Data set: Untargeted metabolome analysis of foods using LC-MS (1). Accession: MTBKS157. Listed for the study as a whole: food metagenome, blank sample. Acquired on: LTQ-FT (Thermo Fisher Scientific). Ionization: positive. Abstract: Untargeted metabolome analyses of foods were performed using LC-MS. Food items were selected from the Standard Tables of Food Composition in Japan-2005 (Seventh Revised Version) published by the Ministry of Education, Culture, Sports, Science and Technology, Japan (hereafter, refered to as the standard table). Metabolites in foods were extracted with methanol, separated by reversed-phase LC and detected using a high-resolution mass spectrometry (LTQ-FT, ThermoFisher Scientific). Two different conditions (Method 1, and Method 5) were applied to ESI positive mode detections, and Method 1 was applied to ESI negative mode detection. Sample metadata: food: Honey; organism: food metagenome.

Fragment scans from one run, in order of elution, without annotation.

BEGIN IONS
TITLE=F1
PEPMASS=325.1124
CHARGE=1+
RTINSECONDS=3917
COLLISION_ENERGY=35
269.3175 100
289.9746 55
268.0521 31
308.1290 29
289.3630 17
284.8441 13
271.9548 11
215.1630 10
280.2131 9
266.1260 7
259.2656 5
255.2905 5
169.9823 4
260.0006 4
212.1306 4
232.8050 4
252.1501 4
228.1501 4
END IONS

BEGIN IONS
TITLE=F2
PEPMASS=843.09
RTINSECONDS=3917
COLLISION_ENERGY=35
654.3365 100
825.1201 89
767.5532 71
481.1144 67
755.3544 53
486.6882 35
723.3001 35
831.4669 33
661.5343 29
797.3318 29
821.3015 29
758.8185 22
674.4003 21
806.1348 13
760.4659 13
698.2966 11
722.4821 11
445.2350 11
END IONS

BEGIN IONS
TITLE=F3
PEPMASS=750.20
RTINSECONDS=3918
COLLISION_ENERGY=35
637.2497 100
604.2637 44
263.1405 27
731.8433 26
660.3839 21
END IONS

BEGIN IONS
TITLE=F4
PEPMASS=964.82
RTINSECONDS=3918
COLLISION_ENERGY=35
891.0863 100
454.3807 64
936.4510 35
646.4677 19
END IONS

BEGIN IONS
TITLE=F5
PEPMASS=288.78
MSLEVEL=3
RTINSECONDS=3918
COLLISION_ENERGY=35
253.0635 100
173.2045 68
238.5818 50
215.2072 44
129.8398 24
END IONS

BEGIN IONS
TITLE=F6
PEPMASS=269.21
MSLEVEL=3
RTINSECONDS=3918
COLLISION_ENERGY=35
213.0955 100
212.1002 35
164.3834 5
END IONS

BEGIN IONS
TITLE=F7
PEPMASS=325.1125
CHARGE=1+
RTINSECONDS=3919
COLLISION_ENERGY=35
269.2677 100
289.1256 68
307.2557 56
288.3326 31
270.7789 26
247.0639 18
257.7844 16
252.7862 14
268.2802 13
258.7482 9
281.1471 6
210.9692 4
145.0176 4
277.0684 3
END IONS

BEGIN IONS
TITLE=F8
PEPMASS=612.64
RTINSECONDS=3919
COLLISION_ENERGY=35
594.6139 100
522.1663 62
433.3250 57
595.4107 45
432.2848 39
561.9711 29
527.4245 23
564.2638 22
466.1009 20
525.2947 16
346.2871 13
567.3865 11
550.7259 10
511.2822 9
440.2515 8
273.2929 7
180.9576 7
514.0186 7
END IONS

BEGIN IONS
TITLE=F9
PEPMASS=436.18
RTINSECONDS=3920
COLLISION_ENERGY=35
418.2460 100
270.1718 8
400.2776 6
419.3412 4
END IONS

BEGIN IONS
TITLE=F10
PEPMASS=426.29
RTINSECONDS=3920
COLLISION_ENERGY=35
407.9516 100
409.0807 70
391.0988 25
333.3842 22
383.3040 19
214.0773 14
321.1523 12
285.3554 12
347.2478 11
END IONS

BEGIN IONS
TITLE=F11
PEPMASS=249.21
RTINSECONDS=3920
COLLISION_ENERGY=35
172.8778 100
231.0092 38
114.9425 30
189.1614 23
239.8254 15
174.9026 11
203.0513 8
221.1250 8
161.1000 8
117.0569 7
207.0629 7
184.8524 6
149.1044 5
134.9147 4
82.9214 4
213.1086 4
200.0317 3
END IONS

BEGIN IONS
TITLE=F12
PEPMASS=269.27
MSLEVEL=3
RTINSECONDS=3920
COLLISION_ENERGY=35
213.1446 100
212.0831 20
184.9037 7
247.7397 3
END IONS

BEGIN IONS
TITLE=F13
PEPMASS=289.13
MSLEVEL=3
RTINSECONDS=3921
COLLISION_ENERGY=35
199.1866 100
193.1568 89
271.6295 79
253.3358 57
END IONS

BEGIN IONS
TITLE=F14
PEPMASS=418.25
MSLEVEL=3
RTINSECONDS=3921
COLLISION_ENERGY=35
400.2683 100
374.2795 18
359.2058 17
243.2608 12
358.4052 9
372.4031 6
376.1299 5
382.2992 5
330.4002 4
END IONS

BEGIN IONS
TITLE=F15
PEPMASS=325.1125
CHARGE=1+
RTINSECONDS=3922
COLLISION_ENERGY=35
288.8235 100
268.2407 72
269.2759 56
307.2284 33
270.8909 23
144.8246 7
259.2140 6
252.7326 6
126.9747 5
199.1279 4
246.8803 3
210.9470 3
212.1607 3
END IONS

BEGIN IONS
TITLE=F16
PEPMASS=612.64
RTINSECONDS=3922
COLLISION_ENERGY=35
439.1439 100
576.4622 78
531.1503 77
594.1359 61
595.1326 54
522.2171 50
395.2377 42
450.5421 38
417.3780 36
504.2453 30
456.4355 29
525.3988 28
402.1475 27
577.5574 26
397.9769 25
567.3791 24
431.3894 22
568.4544 15
END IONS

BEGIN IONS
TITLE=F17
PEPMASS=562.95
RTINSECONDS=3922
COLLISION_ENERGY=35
544.8127 100
473.1392 96
396.1085 65
544.0504 51
443.7021 40
453.7811 37
409.3242 19
401.3430 18
546.1003 18
472.1061 15
380.4650 14
END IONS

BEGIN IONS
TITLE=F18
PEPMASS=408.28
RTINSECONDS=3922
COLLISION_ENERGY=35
390.0780 100
349.3981 96
348.1972 58
263.9897 42
359.0789 39
265.2484 36
373.1259 34
390.8243 20
380.1862 18
197.0755 13
368.3641 13
280.8556 11
330.1517 11
256.1340 10
371.7247 9
267.0816 9
291.3176 8
157.0229 7
END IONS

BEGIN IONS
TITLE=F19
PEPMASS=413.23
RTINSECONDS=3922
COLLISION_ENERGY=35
395.4029 100
317.0723 17
271.1949 13
394.4038 13
209.1503 12
383.1956 12
285.1909 11
225.1218 11
382.1061 10
381.2679 10
254.2303 9
257.7344 8
372.1361 8
368.1206 7
325.2189 7
301.2047 7
355.1965 7
367.3441 7
END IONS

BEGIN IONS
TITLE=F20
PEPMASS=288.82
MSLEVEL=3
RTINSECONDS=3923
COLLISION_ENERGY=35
231.1724 100
271.0520 54
216.8516 40
198.9027 38
253.3680 31
225.2713 28
162.6938 26
152.8409 21
252.4523 19
END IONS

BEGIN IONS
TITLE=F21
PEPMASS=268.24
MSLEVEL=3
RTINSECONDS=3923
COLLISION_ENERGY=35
212.0762 100
213.0666 12
252.1378 7
END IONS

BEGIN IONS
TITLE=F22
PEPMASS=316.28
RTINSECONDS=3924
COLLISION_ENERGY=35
298.2583 100
302.0914 74
280.2898 49
299.1665 11
285.1630 11
251.2341 7
260.8729 6
281.2567 6
267.0209 6
263.2213 4
262.2062 4
274.2132 4
275.1011 4
214.9644 3
151.1499 3
242.1747 3
END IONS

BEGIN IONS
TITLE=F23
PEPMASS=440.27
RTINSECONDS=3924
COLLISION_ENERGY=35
423.3824 100
386.9346 82
394.1549 82
404.1877 53
432.3139 50
422.2396 48
266.9561 46
347.8582 41
285.0577 30
410.3834 26
203.2365 24
227.1227 17
222.2366 15
334.2111 13
END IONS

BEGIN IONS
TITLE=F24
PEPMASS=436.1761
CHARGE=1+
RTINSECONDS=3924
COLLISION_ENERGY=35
418.2488 100
260.2598 5
376.3638 5
247.2683 3
419.3636 3
223.1914 3
END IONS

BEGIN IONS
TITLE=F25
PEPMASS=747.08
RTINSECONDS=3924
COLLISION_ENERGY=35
728.2203 100
450.9734 74
464.0823 68
729.2728 61
587.5654 48
580.2394 34
417.3573 29
299.1552 20
448.9247 18
END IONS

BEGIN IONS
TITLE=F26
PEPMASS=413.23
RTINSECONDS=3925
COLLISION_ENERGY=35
395.3311 100
301.1112 17
311.2763 12
396.2095 10
327.1372 9
339.1653 9
281.2066 8
253.0235 8
382.0262 6
313.2932 6
198.0569 6
353.3899 5
324.1877 5
312.3527 5
249.0779 5
321.2222 4
241.1027 4
214.9688 4
END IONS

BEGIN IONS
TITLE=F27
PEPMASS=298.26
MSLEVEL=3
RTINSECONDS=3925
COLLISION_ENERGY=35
280.2562 100
268.2811 20
245.3778 9
262.2989 6
207.0336 5
111.1563 4
254.4702 3
115.8808 3
149.3143 3
END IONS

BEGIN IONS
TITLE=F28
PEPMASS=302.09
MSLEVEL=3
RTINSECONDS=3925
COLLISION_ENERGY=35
274.2018 100
285.0822 53
284.2538 52
228.2696 14
259.8099 10
152.9364 9
231.1264 8
266.1768 8
158.3588 5
245.9964 3
273.4631 3
END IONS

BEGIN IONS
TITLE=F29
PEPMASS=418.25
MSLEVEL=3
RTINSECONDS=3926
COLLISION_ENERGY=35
400.2312 100
372.2220 23
374.3594 13
312.3826 12
382.3071 9
266.1473 5
211.9721 5
344.3593 4
376.6148 4
END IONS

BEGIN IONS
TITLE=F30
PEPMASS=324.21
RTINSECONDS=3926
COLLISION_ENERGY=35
268.1099 100
306.2370 6
END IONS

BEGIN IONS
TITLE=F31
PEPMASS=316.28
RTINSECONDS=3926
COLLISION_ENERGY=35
298.3411 100
302.0319 73
285.1248 13
287.1724 11
308.2102 8
299.0172 7
233.0763 5
185.0449 4
266.9779 4
229.2419 3
END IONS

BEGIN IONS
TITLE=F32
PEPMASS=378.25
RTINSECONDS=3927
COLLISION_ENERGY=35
361.0059 100
292.1725 19
303.9290 17
342.6523 14
290.9416 9
336.9937 8
290.1547 7
150.9906 5
249.2574 4
332.6554 4
264.8906 4
END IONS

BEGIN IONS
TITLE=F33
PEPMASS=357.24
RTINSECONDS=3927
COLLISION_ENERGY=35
339.2674 100
348.0941 5
321.2780 5
314.3693 4
267.1158 4
282.3469 3
END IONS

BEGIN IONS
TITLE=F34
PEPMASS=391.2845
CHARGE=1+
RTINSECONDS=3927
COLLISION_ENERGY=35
149.0416 100
374.1936 89
167.1988 49
346.3743 33
302.1408 31
367.9552 27
375.1019 26
149.9352 17
357.2890 16
347.1350 16
280.2084 16
221.1559 13
383.0559 11
281.3458 11
382.2049 10
261.3203 10
360.8493 9
195.2063 9
END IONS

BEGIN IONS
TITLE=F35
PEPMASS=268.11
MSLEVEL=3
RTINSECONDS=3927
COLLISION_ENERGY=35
212.0529 100
252.1938 4
END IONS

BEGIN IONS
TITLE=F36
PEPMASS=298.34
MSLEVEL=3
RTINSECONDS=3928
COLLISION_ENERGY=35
280.3120 100
262.3521 8
130.1755 7
207.1823 7
270.0043 7
256.0687 5
120.6936 5
95.1680 5
90.8083 5
263.5059 4
221.2116 4
187.3053 4
134.0093 3
END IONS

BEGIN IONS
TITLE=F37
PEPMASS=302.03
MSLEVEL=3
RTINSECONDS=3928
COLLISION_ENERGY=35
274.1375 100
228.0623 32
273.2549 30
285.1408 19
153.2088 9
255.1002 6
167.9766 6
END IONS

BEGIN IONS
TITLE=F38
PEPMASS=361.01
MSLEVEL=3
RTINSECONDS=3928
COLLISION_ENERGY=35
219.2363 100
253.4416 84
END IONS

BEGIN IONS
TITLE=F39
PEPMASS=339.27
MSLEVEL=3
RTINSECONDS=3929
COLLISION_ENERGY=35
321.5129 100
245.2658 46
146.9491 40
320.8542 36
189.1484 26
303.3424 25
199.6346 24
191.3373 22
142.8274 22
159.1307 17
120.9752 15
184.9881 6
END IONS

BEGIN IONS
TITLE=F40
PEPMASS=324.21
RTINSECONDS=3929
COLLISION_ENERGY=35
268.1573 100
306.2428 7
END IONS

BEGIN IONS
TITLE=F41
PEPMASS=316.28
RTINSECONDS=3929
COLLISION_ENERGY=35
298.3217 100
280.2578 49
302.1949 32
238.9937 8
299.1082 7
280.9621 6
285.1217 6
301.1443 6
288.0385 4
118.8477 4
274.2675 4
224.1418 3
139.1209 3
END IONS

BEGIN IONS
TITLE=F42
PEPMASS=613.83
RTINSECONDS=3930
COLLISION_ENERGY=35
418.2111 100
362.3543 46
576.8727 42
567.0575 37
270.1869 27
450.3651 22
578.0741 22
598.0067 21
475.2012 21
596.2208 21
441.2280 20
464.2120 18
390.3975 11
END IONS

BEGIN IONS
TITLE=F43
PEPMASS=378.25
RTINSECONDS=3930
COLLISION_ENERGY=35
360.1215 100
369.4462 35
361.1508 34
332.2953 17
289.1548 15
254.8264 15
298.1098 14
329.3657 13
136.9185 11
304.1057 10
256.2204 10
156.8819 10
351.4193 10
179.0723 9
160.9858 9
326.9349 9
273.2248 8
284.7020 8
END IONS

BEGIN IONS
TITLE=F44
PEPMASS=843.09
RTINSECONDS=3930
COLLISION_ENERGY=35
825.3708 100
511.2168 97
679.9940 77
625.4245 55
752.2525 47
782.4758 45
735.3947 44
824.0880 23
END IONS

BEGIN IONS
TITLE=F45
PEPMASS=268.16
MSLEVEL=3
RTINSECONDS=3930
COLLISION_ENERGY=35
212.0461 100
252.2723 4
END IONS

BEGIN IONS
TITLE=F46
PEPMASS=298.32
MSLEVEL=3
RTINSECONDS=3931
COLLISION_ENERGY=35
280.3012 100
262.2996 16
252.4205 15
245.3864 12
270.1576 12
257.4602 10
151.1988 9
236.2690 7
177.1050 6
134.9885 4
237.3241 3
233.1127 3
242.4725 3
END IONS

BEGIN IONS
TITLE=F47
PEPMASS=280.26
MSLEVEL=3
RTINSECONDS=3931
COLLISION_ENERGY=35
245.0396 100
250.1894 49
140.1242 39
262.1384 24
END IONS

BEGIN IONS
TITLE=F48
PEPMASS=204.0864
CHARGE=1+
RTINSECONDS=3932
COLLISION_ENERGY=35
167.9599 100
113.9629 70
186.0141 29
137.9912 26
125.9423 21
155.9905 17
144.0091 17
95.9274 16
150.1125 7
96.9689 3
END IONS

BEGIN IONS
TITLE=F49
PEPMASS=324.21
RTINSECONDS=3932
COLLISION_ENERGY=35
268.1327 100
306.2603 6
END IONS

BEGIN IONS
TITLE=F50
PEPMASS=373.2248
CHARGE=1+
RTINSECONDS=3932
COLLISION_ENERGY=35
355.1379 100
282.8356 14
337.1638 9
356.2604 7
364.8801 4
211.0590 4
328.0749 4
285.0801 3
326.8267 3
END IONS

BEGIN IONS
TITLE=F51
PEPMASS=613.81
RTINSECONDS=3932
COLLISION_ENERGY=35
595.3478 100
596.3453 57
443.4047 48
553.2934 36
577.0385 36
529.8127 26
590.2685 26
555.2930 26
493.4780 26
523.4352 21
431.1357 20
450.2089 20
433.4202 17
376.7255 17
458.3643 13
578.0731 8
556.3589 6
END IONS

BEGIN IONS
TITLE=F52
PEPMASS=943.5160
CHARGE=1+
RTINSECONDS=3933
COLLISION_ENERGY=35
538.0931 100
817.8171 69
744.8093 40
545.9781 21
END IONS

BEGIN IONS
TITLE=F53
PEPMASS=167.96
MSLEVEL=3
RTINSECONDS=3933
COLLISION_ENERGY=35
109.9849 100
149.8980 86
126.0325 75
138.0151 38
126.9956 12
121.9429 9
97.9883 5
108.9546 5
71.7973 5
END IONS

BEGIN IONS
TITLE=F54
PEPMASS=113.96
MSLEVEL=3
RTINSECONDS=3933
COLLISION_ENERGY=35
95.9837 100
END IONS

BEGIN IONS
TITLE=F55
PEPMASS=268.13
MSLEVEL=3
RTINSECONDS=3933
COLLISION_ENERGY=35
212.1034 100
252.1792 4
END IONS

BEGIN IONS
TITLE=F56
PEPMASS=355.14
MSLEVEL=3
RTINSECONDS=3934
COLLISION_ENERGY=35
337.1773 100
298.9341 53
301.0240 40
291.2599 38
318.9821 20
161.2485 20
220.7394 16
265.5048 16
243.2946 16
245.2889 14
213.1828 13
285.1717 13
273.2244 12
179.1062 11
200.9614 9
309.2882 9
261.0394 8
327.4174 7
END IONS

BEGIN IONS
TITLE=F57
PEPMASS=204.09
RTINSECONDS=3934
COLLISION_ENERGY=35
167.8864 100
113.9988 69
185.9996 37
137.9012 32
156.0492 21
125.9821 20
144.0146 20
95.9349 18
149.9808 12
96.9971 4
END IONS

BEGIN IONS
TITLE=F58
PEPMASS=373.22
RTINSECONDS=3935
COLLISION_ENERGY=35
355.1757 100
282.9100 19
END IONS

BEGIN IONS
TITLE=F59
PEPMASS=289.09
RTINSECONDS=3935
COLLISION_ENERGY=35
270.9736 100
126.9601 59
253.1140 34
215.1620 33
229.0611 12
198.9662 11
222.7898 11
235.2523 10
188.9477 9
241.1068 7
176.7973 7
259.2306 7
245.2147 6
199.9163 6
136.8787 6
243.1560 5
216.8983 4
183.9170 4
END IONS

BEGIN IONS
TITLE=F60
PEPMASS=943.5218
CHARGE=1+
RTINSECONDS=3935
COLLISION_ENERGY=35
883.4727 100
907.6386 100
869.0292 30
END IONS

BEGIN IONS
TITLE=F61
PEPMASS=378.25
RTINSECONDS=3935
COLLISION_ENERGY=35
360.1095 100
288.8968 37
361.2087 27
291.9515 26
287.9046 21
297.8206 19
150.9590 16
364.1497 14
217.2185 13
323.7534 12
185.0070 11
123.1570 11
165.1267 11
173.0697 10
252.9047 10
124.9476 10
144.8811 9
140.9500 8
END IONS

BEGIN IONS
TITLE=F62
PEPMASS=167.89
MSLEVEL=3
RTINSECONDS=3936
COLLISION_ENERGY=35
109.8821 100
125.9519 83
149.9520 78
137.9802 44
123.8774 14
128.6804 11
140.0743 9
81.8921 8
97.8439 7
82.9053 6
108.0959 5
127.1028 3
END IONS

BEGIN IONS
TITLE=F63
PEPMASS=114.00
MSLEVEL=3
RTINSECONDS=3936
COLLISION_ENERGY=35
95.8893 100
END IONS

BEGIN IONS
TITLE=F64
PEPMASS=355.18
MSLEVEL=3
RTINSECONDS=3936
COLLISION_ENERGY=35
337.2313 100
299.0768 75
251.5997 22
311.1416 19
160.9533 16
208.7798 16
319.2376 16
193.0761 15
267.1201 10
238.9217 8
174.9325 8
213.0963 7
295.3379 7
222.9126 7
END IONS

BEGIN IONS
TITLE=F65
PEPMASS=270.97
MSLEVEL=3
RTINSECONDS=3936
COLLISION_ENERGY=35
253.0410 100
181.2358 61
110.9504 43
242.7908 33
205.0047 32
125.0146 30
165.0953 25
235.1370 21
166.1436 18
169.0546 16
229.1765 15
178.9639 10
101.9117 9
88.0703 8
126.9968 8
97.0850 7
END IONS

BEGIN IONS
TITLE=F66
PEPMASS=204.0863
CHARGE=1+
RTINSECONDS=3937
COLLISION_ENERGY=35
167.9919 100
113.9538 61
186.0867 46
126.0122 27
137.9168 21
156.0107 19
143.9520 14
95.9314 8
149.9496 7
161.9071 6
96.9708 4
81.1160 4
127.0913 4
END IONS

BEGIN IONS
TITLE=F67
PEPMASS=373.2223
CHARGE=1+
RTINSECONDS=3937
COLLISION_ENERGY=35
355.2127 100
283.1119 38
210.9730 6
231.1756 4
272.2878 3
304.2412 3
363.6755 3
END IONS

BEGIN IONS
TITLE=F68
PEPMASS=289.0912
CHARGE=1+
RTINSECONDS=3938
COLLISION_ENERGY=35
127.0001 100
215.1457 84
270.7121 71
280.1313 71
252.9875 33
165.1974 17
261.2290 16
234.9239 14
200.0496 13
96.9921 13
185.8698 12
169.0030 10
187.1678 7
244.8111 6
150.9613 6
155.0785 5
199.0638 5
146.8236 5
END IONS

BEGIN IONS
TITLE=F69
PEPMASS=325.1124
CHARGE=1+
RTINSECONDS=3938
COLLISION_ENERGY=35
269.2113 100
308.1116 33
290.1148 31
236.1767 19
267.9902 11
272.1357 10
263.0710 8
146.0653 7
162.9145 6
309.0961 6
171.0987 5
248.2198 4
270.2652 4
291.2561 3
178.8023 3
215.0036 3
END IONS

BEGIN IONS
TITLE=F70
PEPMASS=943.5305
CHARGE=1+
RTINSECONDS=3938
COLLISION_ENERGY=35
881.8751 100
872.3730 79
250.7991 45
506.5183 41
END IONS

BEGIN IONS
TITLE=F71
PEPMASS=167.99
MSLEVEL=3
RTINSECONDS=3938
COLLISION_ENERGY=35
125.9623 100
109.9934 94
149.9695 79
138.0164 29
127.0618 10
140.0439 6
80.1224 4
108.1348 4
122.1575 3
END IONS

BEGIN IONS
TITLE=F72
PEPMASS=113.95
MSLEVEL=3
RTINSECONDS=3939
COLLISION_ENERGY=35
95.8460 100
50.1877 3
END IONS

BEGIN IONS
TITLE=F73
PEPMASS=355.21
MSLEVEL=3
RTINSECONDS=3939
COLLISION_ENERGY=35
337.0782 100
309.1845 35
313.0581 26
299.3527 21
319.5102 18
328.3384 15
172.9736 13
325.1318 12
257.1629 11
174.9845 8
213.1307 8
234.8213 8
281.3598 8
251.3063 8
291.0715 5
285.4103 5
208.5370 5
239.3624 5
END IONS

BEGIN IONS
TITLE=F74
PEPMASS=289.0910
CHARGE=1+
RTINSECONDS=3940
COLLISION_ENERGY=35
270.9961 100
127.0262 67
215.2492 39
252.9742 28
211.1424 23
214.2304 21
200.1092 11
280.2253 11
145.0636 10
229.1027 9
222.9430 8
162.9480 8
243.1909 8
130.9844 6
198.2098 5
175.0998 4
157.1619 4
183.0979 3
END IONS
